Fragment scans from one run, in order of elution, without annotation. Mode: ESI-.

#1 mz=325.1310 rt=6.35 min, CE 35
m/z 173.052 / 999 | 151.071 / 181 | 146.070 / 92 | 106.077 / 87 | 88.067 / 57 | 143.026 / 13 | 121.044 / 11.

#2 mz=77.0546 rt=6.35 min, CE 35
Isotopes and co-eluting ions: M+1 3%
m/z 77.054 / 999 | 59.014 / 321 | 50.715 / 11.

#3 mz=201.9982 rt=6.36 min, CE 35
m/z 120.038 / 999 | 59.014 / 778 | 136.892 / 429 | 54.976 / 379.

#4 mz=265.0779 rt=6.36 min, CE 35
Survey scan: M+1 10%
m/z 121.044 / 999 | 77.054 / 348 | 112.985 / 37 | 102.027 / 31 | 68.995 / 31 | 59.013 / 14 | 265.077 / 13.

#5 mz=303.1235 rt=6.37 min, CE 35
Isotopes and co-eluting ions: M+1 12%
m/z 121.044 / 999 | 77.054 / 350 | 102.027 / 38 | 151.070 / 16.

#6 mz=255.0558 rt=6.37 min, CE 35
m/z 173.052 / 999 | 146.070 / 134 | 154.947 / 57 | 106.078 / 32 | 104.062 / 20 | 172.958 / 17 | 144.054 / 11.

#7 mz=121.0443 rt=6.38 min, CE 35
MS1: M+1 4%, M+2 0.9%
m/z 77.054 / 999 | 121.044 / 239 | 102.027 / 75 | 59.014 / 25 | 61.018 / 23.

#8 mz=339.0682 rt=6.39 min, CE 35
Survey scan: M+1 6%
m/z 173.052 / 999 | 339.068 / 933 | 143.026 / 319 | 146.070 / 112 | 337.055 / 50 | 106.077 / 37 | 256.960 / 33 | 278.942 / 31 | 270.074 / 30 | 154.947 / 22 | 313.089 / 15 | 104.062 / 14 | 172.958 / 13 | 256.902 / 13 | 77.054 / 13 | 121.045 / 11 | 238.950 / 11.

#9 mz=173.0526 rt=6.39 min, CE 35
m/z 154.947 / 999 | 173.052 / 812 | 146.070 / 323 | 106.077 / 102 | 104.062 / 99 | 76.970 / 79 | 144.054 / 28 | 94.980 / 24 | 111.081 / 20.

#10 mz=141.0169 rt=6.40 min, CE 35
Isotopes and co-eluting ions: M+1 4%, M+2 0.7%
m/z 59.014 / 999 | 60.017 / 994 | 115.030 / 65 | 124.076 / 19 | 114.092 / 13 | 90.876 / 11 | 86.980 / 10.

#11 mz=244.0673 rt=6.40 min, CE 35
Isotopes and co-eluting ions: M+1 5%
m/z 61.988 / 999 | 186.077 / 92 | 124.077 / 23 | 142.087 / 15.

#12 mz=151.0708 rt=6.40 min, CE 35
m/z 88.067 / 999 | 106.077 / 931 | 151.070 / 349 | 86.051 / 331 | 133.060 / 21.

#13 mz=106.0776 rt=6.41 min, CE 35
m/z 106.077 / 999 | 59.014 / 79 | 50.714 / 58 | 84.333 / 37 | 71.227 / 33 | 56.208 / 32 | 55.638 / 32 | 58.789 / 31.

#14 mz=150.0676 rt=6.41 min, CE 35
m/z 87.063 / 999 | 105.074 / 899 | 150.067 / 478 | 85.048 / 338 | 88.067 / 234 | 106.077 / 214 | 61.988 / 112 | 86.051 / 84 | 105.955 / 26 | 145.091 / 21 | 132.057 / 20 | 113.993 / 19 | 102.020 / 18 | 90.000 / 17.

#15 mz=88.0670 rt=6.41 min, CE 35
m/z 86.051 / 999 | 88.067 / 382 | 79.943 / 32 | 78.893 / 31.

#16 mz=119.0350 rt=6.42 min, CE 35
m/z 59.014 / 999.

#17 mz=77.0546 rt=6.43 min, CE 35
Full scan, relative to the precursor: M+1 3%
m/z 59.014 / 999 | 77.054 / 253 | 50.715 / 35 | 61.426 / 24 | 63.450 / 21.

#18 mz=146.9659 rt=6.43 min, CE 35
m/z 61.988 / 999 | 59.014 / 14.

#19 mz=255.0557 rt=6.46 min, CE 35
m/z 173.052 / 999 | 154.947 / 621 | 172.958 / 245 | 146.070 / 122 | 176.929 / 66 | 106.078 / 33 | 194.940 / 31 | 104.062 / 22 | 255.055 / 19 | 72.993 / 14 | 178.984 / 12 | 161.141 / 12 | 147.031 / 12 | 87.065 / 11 | 233.767 / 11 | 198.249 / 11 | 80.071 / 11 | 79.049 / 10.

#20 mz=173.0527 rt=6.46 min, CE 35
m/z 154.947 / 999 | 173.052 / 119 | 76.970 / 83 | 146.070 / 43 | 94.980 / 24 | 106.077 / 19 | 104.062 / 14 | 111.081 / 14.

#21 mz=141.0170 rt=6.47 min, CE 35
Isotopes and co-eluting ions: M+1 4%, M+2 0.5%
m/z 59.014 / 999.

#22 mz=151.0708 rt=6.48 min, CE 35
m/z 88.067 / 999 | 106.077 / 937 | 151.071 / 365 | 86.051 / 357 | 133.060 / 25.

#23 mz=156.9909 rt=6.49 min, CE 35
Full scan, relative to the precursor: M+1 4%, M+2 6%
m/z 59.014 / 999.

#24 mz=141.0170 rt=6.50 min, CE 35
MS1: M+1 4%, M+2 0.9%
m/z 60.017 / 999 | 59.013 / 982 | 115.030 / 135 | 99.020 / 31 | 124.076 / 29 | 64.019 / 23 | 116.843 / 21 | 114.092 / 21 | 92.000 / 20 | 103.105 / 18.

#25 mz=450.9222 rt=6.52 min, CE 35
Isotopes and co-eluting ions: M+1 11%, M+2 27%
m/z 156.991 / 999 | 254.968 / 17.

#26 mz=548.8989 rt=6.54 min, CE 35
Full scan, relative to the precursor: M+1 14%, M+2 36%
m/z 156.990 / 999 | 254.967 / 73 | 352.944 / 22.

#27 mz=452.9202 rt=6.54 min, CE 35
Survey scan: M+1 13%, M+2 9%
m/z 156.991 / 999 | 158.989 / 307 | 256.978 / 15 | 157.994 / 13.

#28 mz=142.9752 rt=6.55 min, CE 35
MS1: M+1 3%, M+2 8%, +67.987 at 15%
m/z 59.014 / 999 | 89.014 / 118 | 116.025 / 60 | 65.014 / 39 | 61.018 / 37 | 99.045 / 24 | 99.081 / 21 | 83.050 / 20 | 125.060 / 18 | 71.050 / 17 | 97.066 / 17 | 92.025 / 16 | 115.030 / 14.

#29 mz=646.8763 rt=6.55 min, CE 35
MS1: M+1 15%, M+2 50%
m/z 156.990 / 999 | 352.944 / 107 | 254.967 / 91.

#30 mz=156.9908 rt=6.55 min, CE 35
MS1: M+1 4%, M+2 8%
m/z 59.014 / 999 | 61.018 / 58.

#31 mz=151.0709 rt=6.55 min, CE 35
m/z 88.067 / 999 | 106.077 / 931 | 151.070 / 365 | 86.051 / 342 | 133.060 / 23.

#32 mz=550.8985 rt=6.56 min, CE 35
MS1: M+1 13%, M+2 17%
m/z 156.991 / 999 | 158.989 / 213 | 254.968 / 57 | 256.966 / 26 | 354.945 / 20.

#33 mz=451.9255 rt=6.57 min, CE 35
m/z 156.991 / 999 | 157.994 / 572 | 255.971 / 21 | 158.989 / 17 | 404.860 / 13 | 84.011 / 11 | 161.927 / 11 | 111.938 / 10 | 183.791 / 10.

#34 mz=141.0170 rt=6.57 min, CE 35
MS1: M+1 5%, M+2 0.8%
m/z 59.014 / 999.

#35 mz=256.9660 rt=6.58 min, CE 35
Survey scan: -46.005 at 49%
m/z 59.013 / 999 | 159.000 / 84 | 156.990 / 39 | 158.988 / 35 | 61.018 / 25 | 178.984 / 12.

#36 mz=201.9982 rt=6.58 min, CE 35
m/z 59.014 / 999 | 99.925 / 511 | 97.066 / 497 | 179.144 / 476.

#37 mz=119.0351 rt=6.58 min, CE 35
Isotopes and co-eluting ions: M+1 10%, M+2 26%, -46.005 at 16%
m/z 59.014 / 999.

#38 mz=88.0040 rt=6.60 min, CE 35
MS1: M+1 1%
m/z 88.004 / 999 | 86.051 / 472.

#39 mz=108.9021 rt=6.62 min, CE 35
m/z 67.030 / 999 | 81.046 / 448 | 78.894 / 336 | 68.064 / 315.

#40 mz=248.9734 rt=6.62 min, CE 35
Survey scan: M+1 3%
m/z 248.973 / 999 | 189.027 / 23 | 154.947 / 22 | 68.995 / 22 | 108.870 / 19 | 61.089 / 18 | 59.013 / 18.

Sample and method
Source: Homo sapiens
Acquired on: Thermo Orbitrap Fusion Lumos Tribrid
Preparation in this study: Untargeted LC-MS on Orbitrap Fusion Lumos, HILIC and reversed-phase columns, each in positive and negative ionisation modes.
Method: HILIC negative mode
Clinical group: leukemia
Material: pre-infusion CD19 CAR-T cells
Run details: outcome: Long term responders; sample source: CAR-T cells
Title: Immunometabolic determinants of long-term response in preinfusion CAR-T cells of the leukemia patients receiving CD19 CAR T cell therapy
